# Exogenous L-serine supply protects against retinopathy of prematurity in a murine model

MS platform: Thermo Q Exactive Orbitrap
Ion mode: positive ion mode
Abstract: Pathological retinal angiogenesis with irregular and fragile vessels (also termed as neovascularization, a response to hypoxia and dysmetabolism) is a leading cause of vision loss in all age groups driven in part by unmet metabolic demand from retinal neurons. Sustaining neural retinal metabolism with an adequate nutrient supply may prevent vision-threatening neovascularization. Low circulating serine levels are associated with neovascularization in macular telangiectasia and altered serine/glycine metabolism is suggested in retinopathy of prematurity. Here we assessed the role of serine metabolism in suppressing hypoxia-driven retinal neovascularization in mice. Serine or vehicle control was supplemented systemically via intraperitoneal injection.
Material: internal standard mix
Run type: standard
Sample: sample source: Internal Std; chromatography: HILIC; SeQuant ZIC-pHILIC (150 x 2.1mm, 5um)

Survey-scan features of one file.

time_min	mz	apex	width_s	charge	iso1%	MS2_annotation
2.94	69.070	8.3e4	10	-	-
2.94	171.137	7.9e4	12	-	-
2.94	300.926	7.8e4	8	-	-
2.94	334.888	7.7e4	6	-	-
2.94	151.096	6.6e4	11	-	-
2.97	88.022	3.3e7	8	1	3
2.97	302.916	8.5e6	12	1	5
2.97	119.994	8.0e6	10	1	2
2.97	240.995	7.6e6	8	1	5
2.97	195.937	2.2e6	8	1	5
2.97	138.004	1.5e6	8	1	3
2.97	89.021	2.2e5	8	-	-
2.97	241.994	1.7e5	8	-	-
2.97	303.916	1.5e5	12	-	-
2.97	151.965	1.5e5	10	-	-
2.97	298.930	9.4e4	12	-	-
2.97	120.993	9.4e4	7	-	-
2.97	72.999	8.8e4	8	-	-
2.97	244.986	8.4e4	8	-	-
2.97	89.019	7.6e4	10	-	-
3.00	235.180	6.4e5	9	1	14
3.00	306.910	5.8e5	12	1	4
3.00	228.195	4.6e5	9	-	-
3.00	88.036	2.5e5	9	-	-
3.00	239.127	1.9e5	9	-	-
3.00	239.030	1.7e5	8	-	-
3.00	158.153	1.7e5	11	-	-
3.00	542.905	1.5e5	9	-	-
3.00	172.169	1.4e5	9	-	-
3.00	500.378	1.1e5	11	-	-
3.00	236.112	1.0e5	7	-	-
3.00	544.902	1.0e5	9	-	-
3.00	161.096	1.0e5	15	-	-
3.00	165.054	8.9e4	9	-	-
3.00	276.143	8.7e4	8	-	-
3.00	271.981	8.6e4	11	-	-
3.00	187.126	7.5e4	9	-	-
3.00	159.065	6.6e4	8	-	-
3.00	253.106	6.3e4	8	-	-
3.03	167.993	4.5e5	10	1	5
3.03	279.092	2.6e5	9	1	22
3.03	442.336	1.6e5	10	1	23
3.03	311.184	1.4e5	9	-	-
3.03	277.179	1.2e5	14	-	-
3.03	86.097	1.1e5	67	-	-
3.03	95.086	6.9e4	35	-	-
3.03	163.075	6.8e4	12	-	-
3.03	191.146	6.7e4	8	-	-
3.03	305.913	6.3e4	11	-	-
3.05	270.944	1.3e5	9	-	-
3.07	238.099	2.6e5	8	1	14
3.07	177.130	2.2e5	8	1	11
3.07	384.294	1.6e5	10	1	19
3.07	116.053	9.8e4	10	-	-
3.07	118.065	9.0e4	20	-	-
3.10	172.115	6.3e5	8	-	-
3.10	174.131	5.4e5	7	1	7
3.10	149.059	2.1e5	8	1	7
3.10	367.268	1.3e5	8	1	19
3.10	341.040	1.2e5	8	-	-
3.10	217.106	1.2e5	8	-	-
3.10	181.064	1.1e5	8	-	-
3.12	96.081	2.7e5	9	-	-
3.12	140.143	1.5e5	11	1	10
3.12	277.079	1.4e5	8	1	13
3.14	139.135	8.1e5	8	1	6
3.14	172.096	8.7e4	9	-	-
3.16	309.226	6.1e5	8	1	13
3.16	171.149	5.8e5	10	1	8
3.16	207.158	3.1e5	6	1	10
3.16	163.132	1.3e5	11	-	-
3.16	201.102	1.1e5	8	-	-
3.16	201.105	7.4e4	8	-	-
3.18	234.133	2.8e5	8	1	7
3.18	231.950	6.4e4	10	-	-
3.20	98.072	4.5e5	5	-	-
3.20	140.082	9.8e4	5	-	-
3.20	137.082	9.4e4	5	-	-
3.22	103.955	2.1e5	5	-	-
3.22	172.133	8.6e4	12	-	-
3.24	251.184	8.4e5	7	1	11
3.24	109.101	9.7e4	13	-	-
3.29	183.101	2.0e5	8	1	10
3.29	207.123	1.2e5	193	1	11
3.33	233.914	1.1e6	24	-	-
3.33	235.912	9.3e5	24	1	5
3.33	73.065	2.7e5	7	-	-
3.33	103.955	2.1e5	12	-	-
3.33	149.117	9.7e4	5	-	-
3.33	105.954	8.5e4	128	-	-
3.33	185.128	6.9e4	7	-	-
3.35	215.978	1.2e5	9	-	-
3.38	149.023	9.9e5	7	1	6
3.38	88.022	8.7e5	7	-	-
3.38	226.179	6.9e5	5	1	13
3.38	128.053	6.7e5	7	1	4
3.38	193.143	5.9e5	7	1	8
3.38	244.190	3.1e5	5	1	13
3.38	177.054	2.4e5	7	-	-
3.38	119.994	1.6e5	4	-	-
3.38	240.995	1.0e5	4	-	-
3.38	117.091	1.0e5	7	-	-
3.38	160.024	9.2e4	7	-	-
3.38	291.070	8.5e4	16	-	-
3.38	147.010	7.7e4	17	-	-
3.38	266.171	6.6e4	5	-	-
3.40	189.057	6.3e5	9	1	6
3.40	393.285	1.9e5	5	1	23
3.40	376.258	1.6e5	5	1	22
3.40	188.037	1.3e5	8	-	-
3.40	167.106	9.0e4	12	-	-
3.40	281.026	7.2e4	5	-	-
3.40	223.096	7.0e4	7	-	-
3.42	111.092	4.2e5	13	1	4
3.42	229.050	2.8e5	120	-	-
3.42	266.105	9.8e4	563	-	-
3.42	349.073	7.8e4	122	-	-
3.44	144.982	6.1e6	337	1	4
3.44	237.910	1.8e5	24	-	-
3.51	190.107	1.9e5	27	-	-
3.51	130.086	1.8e5	16	-	-
3.51	281.047	8.9e4	119	-	-
3.51	146.081	7.7e4	362	-	-
3.60	167.993	4.8e6	11	1	8	2-Mercaptobenzothiazole, C7H5NS2 [M+H]+
3.62	270.941	7.2e5	13	1	7
3.62	156.138	5.0e5	13	1	7
3.62	396.900	2.4e5	11	1	14
3.62	225.947	1.6e5	16	1	5
3.62	332.963	9.2e4	11	1	12
3.68	98.072	5.5e5	5	-	-
3.68	101.071	3.7e5	5	-	-
3.68	73.077	2.8e5	5	-	-
3.68	75.056	1.6e5	5	-	-
3.68	112.087	1.6e5	5	-	-
3.68	140.081	1.3e5	5	-	-
3.68	102.066	1.3e5	8	-	-
3.68	87.056	1.1e5	5	-	-
3.68	89.071	7.3e4	5	-	-
3.68	126.066	6.6e4	5	-	-
3.70	136.021	3.1e5	24	1	7
3.73	192.122	7.0e5	20	1	7
3.75	114.091	1.1e6	343	1	5
3.75	80.050	2.3e5	15	1	5
3.77	98.072	4.5e5	5	-	-
3.77	73.077	2.5e5	5	-	-
3.77	112.087	1.4e5	5	-	-
3.77	75.056	1.1e5	5	-	-
3.77	87.056	7.7e4	5	-	-
3.77	89.071	6.3e4	5	-	-
3.77	137.082	6.3e4	5	-	-
3.79	181.025	1.2e5	15	1	4
3.81	192.159	1.2e5	28	1	10
3.86	116.064	8.4e4	36	-	-
3.88	239.148	8.6e4	32	1	12
3.90	100.076	3.5e5	20	1	4
3.90	298.096	1.1e5	33	1	13
3.95	103.955	1.5e5	11	-	-
4.13	383.987	6.8e4	12	1	12
4.15	382.979	2.6e5	14	-	-
4.15	109.076	1.4e5	12	1	5
4.15	128.053	8.8e4	36	-	-
4.24	195.122	2.1e5	25	1	8
4.33	320.043	9.0e4	22	1	15
4.46	346.972	8.4e4	38	-	-
4.48	211.097	1.1e5	26	1	12
4.57	86.060	1.0e5	26	-	-
4.57	206.138	6.2e4	21	-	-
4.61	91.029	6.5e4	626	-	-
4.63	123.055	1.9e6	16	1	6
4.68	151.096	4.4e5	20	1	5
4.70	103.955	1.5e5	7	-	-
4.70	160.024	8.5e4	38	1	7
4.70	89.060	6.7e4	21	-	-
4.72	285.051	2.4e5	38	1	6
4.81	98.072	2.9e5	5	-	-
4.81	112.087	1.4e5	5	-	-
4.81	137.082	8.0e4	5	-	-
4.81	109.076	7.2e4	26	-	-
5.11	103.955	1.6e5	24	-	-
5.20	79.022	8.0e4	13	-	-
5.31	103.955	1.6e5	18	-	-
5.34	233.914	5.7e5	107	-	-
5.34	235.912	5.0e5	107	-	-
5.34	237.910	1.1e5	106	1	5
5.38	302.916	1.1e6	23	1	3
5.38	98.072	5.2e5	5	-	-
5.38	101.071	2.2e5	5	-	-
5.38	73.077	1.7e5	5	-	-
5.38	112.087	1.6e5	5	-	-
5.38	140.082	1.2e5	5	-	-
5.38	75.056	1.1e5	5	-	-
5.38	114.066	1.1e5	5	-	-
5.38	137.082	8.9e4	5	-	-
5.38	87.056	8.0e4	5	-	-
5.38	126.066	7.5e4	5	-	-
5.38	306.910	7.2e4	23	-	-
5.38	100.051	6.3e4	5	-	-
5.43	182.922	9.1e4	19	-	-
5.45	223.949	2.7e6	19	1	4
5.47	303.924	4.1e5	16	1	6
